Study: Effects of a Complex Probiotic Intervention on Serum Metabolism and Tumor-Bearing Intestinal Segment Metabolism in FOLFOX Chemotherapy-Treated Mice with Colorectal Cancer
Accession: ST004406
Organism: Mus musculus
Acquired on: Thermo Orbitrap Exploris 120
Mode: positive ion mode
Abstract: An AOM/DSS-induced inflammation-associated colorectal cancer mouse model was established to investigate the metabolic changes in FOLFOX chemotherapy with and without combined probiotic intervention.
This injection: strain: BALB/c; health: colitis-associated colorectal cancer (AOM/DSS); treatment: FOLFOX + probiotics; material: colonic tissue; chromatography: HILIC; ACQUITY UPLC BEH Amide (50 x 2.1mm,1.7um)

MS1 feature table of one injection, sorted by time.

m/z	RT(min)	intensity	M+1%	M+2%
302.208	3.76	6.1e5	-	-
185.032	3.76	5.3e5	-	-
318.177	3.76	5.3e5	-	-
373.087	3.76	4.1e5	-	-
131.034	3.76	4.1e5	-	-
400.255	3.76	3.7e5	-	-
232.165	3.76	3.5e5	-	-
173.103	3.76	3.3e5	-	-
243.655	3.76	2.8e5	-	-
257.124	3.76	2.7e5	-	-
381.079	3.76	2.7e5	-	-
135.060	3.76	2.4e5	-	-
155.042	3.76	2.2e5	-	-
432.258	3.76	2.0e5	-	-
113.071	3.76	2.0e5	-	-
329.156	3.76	1.9e5	-	-
174.014	3.76	1.9e5	-	-
578.305	3.77	2.1e6	29	-
383.041	3.77	1.5e6	11	-
389.055	3.77	1.2e6	-	-
207.998	3.77	9.4e5	-	-
213.098	3.77	8.6e5	-	-
345.213	3.77	6.4e5	-	-
377.034	3.77	5.0e5	-	-
399.015	3.77	4.7e5	-	-
552.077	3.77	4.6e5	-	-
289.187	3.77	4.1e5	-	-
574.060	3.77	4.1e5	-	-
375.260	3.77	4.0e5	-	-
365.105	3.77	4.0e5	-	-
405.028	3.77	3.2e5	-	-
214.012	3.77	3.0e5	-	-
580.073	3.77	2.7e5	-	-
142.134	3.77	2.6e5	-	-
281.106	3.77	2.4e5	-	-
175.071	3.78	2.3e6	-	-
444.282	3.78	8.3e5	22	-
181.085	3.78	5.1e5	-	-
446.236	3.78	4.7e5	-	-
446.272	3.78	4.0e5	-	-
229.980	3.78	3.4e5	-	-
407.732	3.78	2.6e5	49	-
371.240	3.78	2.5e5	-	-
402.246	3.78	2.5e5	-	-
311.983	3.78	2.5e5	-	-
157.061	3.78	1.9e5	-	-
158.092	3.78	1.9e5	-	-
345.225	3.78	1.9e5	-	-
186.124	3.78	1.9e5	-	-
83.060	3.79	2.6e6	-	-
246.181	3.79	2.5e6	12	-
243.109	3.79	9.1e5	-	-
221.642	3.79	7.9e5	26	-
284.160	3.79	6.7e5	17	-
201.087	3.79	3.3e5	-	-
112.083	3.79	2.4e5	-	-
249.108	3.79	2.2e5	-	-
303.141	3.79	2.1e5	-	-
347.044	3.80	1.0e6	-	-
203.139	3.80	9.7e5	-	-
369.026	3.80	7.0e5	-	-
346.172	3.80	6.4e5	-	-
288.130	3.80	5.2e5	-	-
88.112	3.80	4.1e5	-	-
303.177	3.80	4.0e5	-	-
247.093	3.80	3.5e5	-	-
353.058	3.80	3.5e5	-	-
112.092	3.80	3.1e5	-	-
447.725	3.80	2.9e5	-	-
466.266	3.80	2.8e5	-	-
363.018	3.80	2.7e5	-	-
385.000	3.80	2.5e5	-	-
328.161	3.80	2.4e5	-	-
269.074	3.80	2.0e5	-	-
346.060	3.80	1.9e5	-	-
480.257	3.81	2.9e5	-	-
369.213	3.81	2.8e5	-	-
161.103	3.81	2.3e5	-	-
384.115	3.82	2.4e6	-	-
355.011	3.82	2.0e6	11	-
333.028	3.82	1.1e6	10	-
314.171	3.82	6.6e5	19	-
193.983	3.82	6.3e5	-	-
376.993	3.82	5.6e5	-	-
602.308	3.82	5.5e5	27	-
88.039	3.82	4.7e5	-	-
349.002	3.82	3.7e5	-	-
176.066	3.82	3.6e5	-	-
370.984	3.82	3.4e5	-	-
245.124	3.82	3.1e5	-	-
116.034	3.82	2.4e5	-	-
178.993	3.82	2.4e5	-	-
333.213	3.82	2.2e5	-	-
199.991	3.84	9.5e5	-	-
357.213	3.84	5.8e5	-	-
252.073	3.84	2.6e5	-	-
324.097	3.85	5.2e5	-	-
387.140	3.85	3.8e5	-	-
218.125	3.85	3.6e5	-	-
215.964	3.85	3.4e5	-	-
416.226	3.85	3.2e5	-	-
414.271	3.85	3.1e5	-	-
297.968	3.85	2.8e5	-	-
417.271	3.85	2.8e5	-	-
231.134	3.85	2.7e5	-	-
302.135	3.85	2.5e5	-	-
579.286	3.85	2.2e5	-	-
473.247	3.85	1.9e5	-	-
276.166	3.86	2.4e6	11	-
331.209	3.86	1.9e6	13	-
72.081	3.86	1.5e6	-	-
430.205	3.86	1.1e6	17	-
220.118	3.86	1.0e6	-	-
162.076	3.86	9.7e5	-	-
258.145	3.86	9.2e5	-	-
303.130	3.86	8.8e5	-	-
264.061	3.86	8.6e5	-	-
157.083	3.86	7.6e5	-	-
487.263	3.86	6.6e5	26	-
389.215	3.86	3.5e5	-	-
156.102	3.86	2.9e5	-	-
352.055	3.86	2.7e5	-	-
390.234	3.86	2.1e5	-	-
291.076	3.86	1.9e5	-	-
219.097	3.87	1.0e6	-	-
91.050	3.87	7.2e5	-	-
402.209	3.87	5.4e5	-	-
235.129	3.87	4.7e5	-	-
347.192	3.87	3.2e5	-	-
172.072	3.87	2.7e5	-	-
276.155	3.88	2.1e6	-	-
266.123	3.88	7.4e5	-	-
330.073	3.88	6.5e5	14	-
270.145	3.88	5.3e5	-	-
129.102	3.88	4.7e5	-	-
288.105	3.88	3.3e5	-	-
417.246	3.88	2.7e5	-	-
370.052	3.88	2.3e5	-	-
310.087	3.88	2.2e5	-	-
348.070	3.89	1.2e6	11	-
436.243	3.89	1.0e6	43	-
446.236	3.89	7.6e5	-	-
272.172	3.89	7.3e5	-	-
413.203	3.89	2.8e5	-	-
89.107	3.91	1.1e6	-	-
128.953	3.91	3.9e5	-	-
256.094	3.91	3.8e5	25	-
375.187	3.91	3.7e5	-	-
191.139	3.91	2.0e5	-	-
276.119	3.92	8.9e5	-	-
235.092	3.92	6.1e5	-	-
203.150	3.92	3.9e5	-	-
302.146	3.92	3.4e5	-	-
124.024	3.92	2.3e5	-	-
449.262	3.92	2.1e5	48	-
78.956	3.92	2.1e5	-	-
361.206	3.92	2.0e5	-	-
556.322	3.92	2.0e5	55	-
243.109	3.93	1.5e6	11	-
389.178	3.93	4.8e5	-	-
217.082	3.93	4.7e5	-	-
334.172	3.93	4.2e5	-	-
272.975	3.93	3.0e5	-	-
474.267	3.93	2.8e5	-	-
298.101	3.93	2.8e5	-	-
144.927	3.93	2.7e5	-	-
218.077	3.93	2.7e5	-	-
282.035	3.93	2.3e5	-	-
247.129	3.93	2.2e5	-	-
221.077	3.93	2.1e5	-	-
598.306	3.93	2.1e5	74	-
142.948	3.93	2.1e5	-	-
120.081	3.93	2.0e5	-	-
285.119	3.94	2.8e6	10	-
241.129	3.94	2.0e6	11	-
249.119	3.94	1.5e6	7	-
355.092	3.94	1.3e6	10	-
290.207	3.94	1.2e6	13	-
417.209	3.94	7.1e5	-	-
342.166	3.94	6.4e5	18	-
231.108	3.94	5.7e5	-	-
331.111	3.94	5.6e5	-	-
545.286	3.94	5.1e5	-	-
343.234	3.94	4.3e5	-	-
309.129	3.94	3.6e5	-	-
272.124	3.94	3.2e5	-	-
530.305	3.94	2.7e5	-	-
520.803	3.94	2.5e5	53	-
302.985	3.94	2.4e5	-	-
377.202	3.94	2.2e5	-	-
306.075	3.95	2.4e6	11	4
345.084	3.95	1.6e6	10	16
447.220	3.95	1.2e6	19	-
177.033	3.95	1.2e6	-	-
286.140	3.95	7.5e5	-	-
300.155	3.95	6.8e5	15	-
391.194	3.95	6.4e5	-	-
377.074	3.95	6.1e5	-	-
367.066	3.95	5.2e5	-	-
361.058	3.95	4.0e5	-	-
